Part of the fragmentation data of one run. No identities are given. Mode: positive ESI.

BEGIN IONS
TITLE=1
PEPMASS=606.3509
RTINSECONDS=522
103.0204 11
145.0690 45
147.0469 73
189.0955 14
191.0688 15
237.0992 13
239.0980 11
346.6719 11
409.2211 100
409.2592 16
410.2333 28
468.8314 12
520.1185 10
522.8866 11
569.9312 11
587.4388 11
597.7722 15
606.3521 99
END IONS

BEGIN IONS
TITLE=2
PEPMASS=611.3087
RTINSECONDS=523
147.0488 4
178.9095 4
250.9286 4
429.3522 4
431.7930 4
451.7431 4
455.7948 4
456.7923 4
480.8167 7
493.8177 4
495.8144 4
520.2117 4
533.2649 5
533.7436 5
546.6062 5
550.7919 4
609.3873 4
611.3069 100
END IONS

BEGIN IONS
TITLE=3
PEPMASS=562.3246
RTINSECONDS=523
89.0599 33
145.0659 22
147.0488 69
189.0912 19
190.0965 26
191.0734 53
235.1001 23
239.0941 32
281.2731 19
335.3087 24
365.1999 100
397.3416 18
458.8148 19
459.7929 19
466.2797 20
527.2957 19
545.4161 22
562.3239 50
END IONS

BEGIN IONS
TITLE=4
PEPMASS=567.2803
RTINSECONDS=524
89.0604 3
261.0694 4
266.7701 3
310.9292 4
336.0375 3
390.3757 2
401.7944 3
451.5493 3
468.3292 3
501.5103 2
506.4463 3
512.7936 2
513.1969 3
535.2883 3
536.8007 3
564.3297 2
565.3671 3
567.2780 100
END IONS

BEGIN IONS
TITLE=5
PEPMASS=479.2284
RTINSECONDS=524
191.0720 1
280.1427 2
290.8864 2
294.3659 1
297.8947 2
300.8655 3
348.0073 1
379.6751 1
386.7912 1
395.2217 1
399.7436 1
400.1919 1
400.2344 1
430.0553 2
454.3150 1
477.3220 8
477.4089 1
479.2295 100
END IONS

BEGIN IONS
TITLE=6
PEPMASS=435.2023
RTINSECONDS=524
157.0971 2
177.1267 2
247.2473 3
248.9387 2
257.0837 2
280.0182 2
293.8745 3
339.3588 2
371.0368 3
379.7961 2
386.8477 2
388.1667 2
397.9112 2
399.8665 2
405.8846 2
407.8299 2
433.2912 13
435.2032 100
END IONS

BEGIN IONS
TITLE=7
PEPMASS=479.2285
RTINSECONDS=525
147.0616 1
288.9277 1
290.8529 1
324.3662 1
330.3943 1
347.3130 1
382.2796 1
388.1866 1
406.7662 1
412.8559 1
419.3139 1
423.8253 1
428.8355 1
433.8327 1
440.9642 1
458.8254 3
477.3142 2
479.2289 100
END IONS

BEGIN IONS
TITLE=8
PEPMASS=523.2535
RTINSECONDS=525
79.0012 3
248.9449 3
302.8828 3
335.1945 3
339.8538 3
380.3331 3
388.8066 3
391.8378 3
402.2765 3
432.5243 3
477.2720 3
481.3828 3
485.1490 3
498.4977 5
507.5027 6
507.9954 3
521.3517 7
523.2545 100
END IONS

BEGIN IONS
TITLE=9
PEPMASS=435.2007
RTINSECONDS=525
81.0682 2
135.1189 2
235.1289 3
253.0426 2
312.8849 2
323.3533 2
338.3572 2
350.8663 2
358.8276 2
374.8792 3
386.1111 2
386.8457 2
387.8873 3
393.8246 2
396.8422 2
410.2699 2
433.2903 11
435.2021 100
END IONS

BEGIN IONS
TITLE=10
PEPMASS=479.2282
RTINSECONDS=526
133.0907 4
320.0487 4
320.8735 3
364.7535 5
372.8660 3
397.8463 4
418.8756 4
419.3001 3
422.3492 4
426.8776 3
433.8497 3
433.9379 3
435.0038 4
450.8003 4
460.6529 4
477.2631 4
477.3102 5
479.2299 100
END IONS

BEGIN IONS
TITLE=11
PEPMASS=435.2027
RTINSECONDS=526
281.8934 6
310.8988 9
320.0698 6
339.8773 6
358.8661 11
363.3901 7
369.8457 8
371.8485 7
380.0188 7
387.1479 6
392.2281 10
395.1899 10
396.9237 8
411.3490 9
413.8838 8
420.3236 8
433.2835 6
435.2004 100
END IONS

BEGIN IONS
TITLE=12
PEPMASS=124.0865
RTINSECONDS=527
84.9592 12
124.0865 100
END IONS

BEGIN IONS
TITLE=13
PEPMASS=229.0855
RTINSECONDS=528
117.0718 14
132.0560 9
153.9531 8
155.0724 11
160.9671 13
163.9390 9
175.0406 30
181.9467 14
186.9229 13
187.0374 21
188.0816 8
195.9906 9
207.0134 9
213.0568 15
214.0670 10
222.9636 9
224.9510 12
229.0817 100
END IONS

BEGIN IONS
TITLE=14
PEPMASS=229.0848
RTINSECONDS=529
128.9538 10
129.0691 13
153.0633 11
160.0471 13
171.0519 15
173.9297 11
175.0412 25
176.0406 9
181.9800 14
185.0634 18
187.0403 12
191.9770 15
200.9523 20
201.9499 16
204.9687 34
211.1231 13
214.0616 21
229.0883 100
END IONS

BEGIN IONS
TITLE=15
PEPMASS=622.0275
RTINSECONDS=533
194.1313 18
247.2036 20
327.8492 19
354.9715 19
410.3136 21
418.3406 19
436.7619 20
467.8437 27
484.5407 29
497.7920 19
500.0145 19
519.4805 30
540.0021 21
594.1537 20
618.4174 47
619.4264 31
620.4108 19
622.0252 100
END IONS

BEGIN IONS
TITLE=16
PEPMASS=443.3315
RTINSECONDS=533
214.1166 65
286.8824 53
287.0889 67
313.1170 76
341.8933 53
347.8647 45
349.8020 49
352.8302 67
355.8734 100
363.1766 47
367.3576 55
382.8772 53
387.0110 59
404.8115 59
406.0447 47
407.8689 47
426.8518 51
440.8412 51
END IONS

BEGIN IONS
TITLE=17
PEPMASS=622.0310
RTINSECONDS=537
83.0834 9
136.9196 8
143.0732 8
312.3749 7
315.0179 8
341.2203 10
398.8542 10
434.8106 8
488.7877 8
520.7444 8
573.0599 8
585.2644 8
618.4152 8
619.3724 13
619.4456 13
620.2444 9
620.4482 9
622.0339 100
END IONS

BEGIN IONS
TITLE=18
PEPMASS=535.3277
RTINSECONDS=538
144.0876 6
335.1949 8
336.3678 7
349.8775 10
366.7787 6
372.2400 6
383.9511 11
389.8249 9
420.8371 9
436.8857 8
464.0236 7
469.9644 6
470.4722 7
475.2463 7
483.5731 7
494.8055 9
505.0474 6
535.3228 100
END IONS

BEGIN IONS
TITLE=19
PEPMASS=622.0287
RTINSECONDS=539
225.0482 10
243.9444 10
279.1982 8
335.1789 8
360.8650 8
362.0019 8
371.9152 8
373.9612 7
390.3400 7
427.0504 7
440.4040 8
449.2362 7
514.2117 7
540.2855 10
567.3544 7
582.0167 8
602.7574 7
622.0305 100
END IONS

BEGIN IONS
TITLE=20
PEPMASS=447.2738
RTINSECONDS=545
147.1160 5
271.9268 11
272.0582 8
284.0646 6
310.3280 7
329.8440 7
359.3012 5
360.3763 6
381.8393 8
387.3611 5
388.1193 6
395.3894 10
399.0041 5
409.4037 6
412.8365 10
416.1249 7
436.4136 5
447.2719 100
END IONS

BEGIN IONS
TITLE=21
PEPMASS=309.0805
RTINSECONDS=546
115.9523 6
117.0743 9
132.0914 17
132.9936 7
147.1170 100
148.1224 28
197.0966 7
209.9489 7
232.9351 10
238.8814 10
240.9279 7
250.1678 11
266.9347 7
273.2428 7
282.9003 10
286.8939 7
296.1685 8
307.2700 6
END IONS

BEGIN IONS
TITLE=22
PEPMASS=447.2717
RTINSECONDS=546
132.0922 8
211.0295 7
254.9364 12
272.0187 8
291.8582 7
334.0609 10
358.3556 10
387.1254 28
388.1183 8
388.8609 8
398.9799 8
411.9095 7
415.3697 17
421.4601 8
428.1450 9
428.4347 8
442.8339 9
447.2701 100
END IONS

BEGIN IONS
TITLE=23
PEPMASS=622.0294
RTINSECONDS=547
132.0947 13
134.9200 13
139.1082 16
147.1142 15
167.9384 16
170.9652 13
210.9256 13
286.9229 16
399.3729 13
446.2580 18
458.8087 14
517.8217 15
519.2956 19
536.3456 13
558.0128 21
573.7221 14
597.2196 15
622.0292 100
END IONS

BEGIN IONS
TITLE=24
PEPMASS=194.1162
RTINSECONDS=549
135.0363 11
136.0468 10
147.0341 12
148.0175 6
154.9677 13
161.0323 14
167.0588 8
170.9281 8
179.0513 15
190.9887 11
194.1158 100
END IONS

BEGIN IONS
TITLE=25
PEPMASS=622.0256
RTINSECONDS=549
147.1136 9
160.0132 8
225.9319 7
351.9583 12
389.8689 8
393.9765 11
407.8643 9
440.7185 8
443.3194 9
449.0252 7
456.4496 8
487.4544 7
508.8120 9
529.7564 7
577.0942 8
602.7626 7
619.4193 10
622.0284 100
END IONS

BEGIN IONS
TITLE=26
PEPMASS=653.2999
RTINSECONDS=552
235.1243 12
247.1070 15
249.0868 14
370.2336 14
440.2384 14
488.8492 16
523.7766 13
527.7977 13
551.2665 14
565.2914 12
579.2518 28
583.2863 14
594.2770 13
600.9476 13
606.2428 18
610.2658 16
611.2837 100
653.2967 93
END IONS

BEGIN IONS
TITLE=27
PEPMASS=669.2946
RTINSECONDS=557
262.1504 11
327.1002 14
353.0551 11
367.1823 15
497.8039 11
539.2626 28
540.8256 11
571.2879 13
583.2819 11
584.2283 11
599.2880 28
609.2045 13
609.2751 100
610.2739 62
613.2248 12
627.2743 89
628.2752 16
669.2847 40
END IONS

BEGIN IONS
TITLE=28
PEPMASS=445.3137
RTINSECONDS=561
83.0504 3
187.0936 6
209.0495 3
241.1626 4
241.2161 100
242.2163 10
245.1430 4
267.9418 4
313.2019 3
327.8898 3
331.2157 7
333.2128 4
371.4144 3
383.1783 4
405.2028 3
409.3235 3
410.4809 4
427.3101 10
END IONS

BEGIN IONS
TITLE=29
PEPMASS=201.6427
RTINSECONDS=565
96.0812 15
128.9506 21
132.0736 9
141.0858 13
178.1982 11
178.8296 14
179.1299 100
180.1249 16
181.1277 10
188.0941 24
188.1107 26
188.1351 89
190.1351 39
190.1749 19
191.1415 13
197.1383 31
200.0455 21
200.0982 10
END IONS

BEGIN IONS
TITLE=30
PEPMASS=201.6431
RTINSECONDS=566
111.0471 8
119.0022 12
145.8806 11
170.0465 9
170.1271 16
171.9465 9
174.9581 15
178.8159 16
179.1296 100
184.0699 19
185.1776 9
188.1342 69
190.1359 25
190.1844 9
191.1367 8
195.0737 9
197.1386 12
199.1490 11
END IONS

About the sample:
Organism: Citrus sinensis
Instrument: maXis 4G
Preparation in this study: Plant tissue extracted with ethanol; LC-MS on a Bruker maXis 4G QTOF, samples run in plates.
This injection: strain: Parson Brown; material: Leaf; hlb disease rating: 4; genotype: rootstock: Sour Orange; health: Sick
Title: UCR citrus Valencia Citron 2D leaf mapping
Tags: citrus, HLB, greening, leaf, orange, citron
